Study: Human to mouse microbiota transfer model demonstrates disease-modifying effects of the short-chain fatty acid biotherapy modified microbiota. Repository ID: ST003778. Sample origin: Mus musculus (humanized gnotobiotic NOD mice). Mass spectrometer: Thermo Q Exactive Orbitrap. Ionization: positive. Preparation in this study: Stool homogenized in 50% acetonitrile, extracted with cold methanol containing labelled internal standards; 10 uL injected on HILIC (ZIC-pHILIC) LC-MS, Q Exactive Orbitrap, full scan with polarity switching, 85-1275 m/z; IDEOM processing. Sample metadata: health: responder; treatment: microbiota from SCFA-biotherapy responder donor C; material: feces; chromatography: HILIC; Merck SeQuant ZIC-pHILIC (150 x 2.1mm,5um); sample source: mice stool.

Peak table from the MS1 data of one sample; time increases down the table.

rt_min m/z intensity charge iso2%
7.64 253.1554 1.7e6 - -
7.64 350.1237 1.7e6 - -
7.64 277.1185 1.7e6 - -
7.64 299.1605 1.7e6 - -
7.64 286.1285 1.7e6 - -
7.64 346.1865 1.7e6 - -
7.64 392.2169 1.6e6 - -
7.64 326.2696 1.6e6 - -
7.64 388.1874 1.6e6 - -
7.64 383.1933 1.5e6 - -
7.64 364.1876 1.5e6 - -
7.64 218.0824 1.5e6 - -
7.64 314.1600 1.5e6 - -
7.64 319.1669 1.4e6 - -
7.64 275.1612 1.4e6 - -
7.64 181.0978 1.3e6 - -
7.64 330.2648 1.3e6 - -
7.64 425.2409 1.3e6 - -
7.64 447.1290 1.3e6 - -
7.64 361.1756 1.3e6 - -
7.64 329.1342 1.3e6 - -
7.64 621.3138 1.3e6 - -
7.64 378.1184 1.2e6 - -
7.64 355.1679 1.1e6 - -
7.64 396.1661 1.1e6 - -
7.64 252.1346 1.1e6 - -
7.64 272.1618 1.0e6 - -
7.65 541.2680 5.0e6 - -
7.65 283.1657 4.1e6 - -
7.65 268.1180 4.0e6 - -
7.65 295.1654 4.0e6 - -
7.65 262.1075 4.0e6 - -
7.65 477.1447 3.8e6 - -
7.65 252.1235 3.7e6 - -
7.65 224.1286 3.6e6 - -
7.65 323.1602 3.2e6 - -
7.65 154.0870 3.2e6 - -
7.65 325.1760 3.2e6 - -
7.65 542.2716 3.1e6 1 -
7.65 337.1761 3.1e6 - -
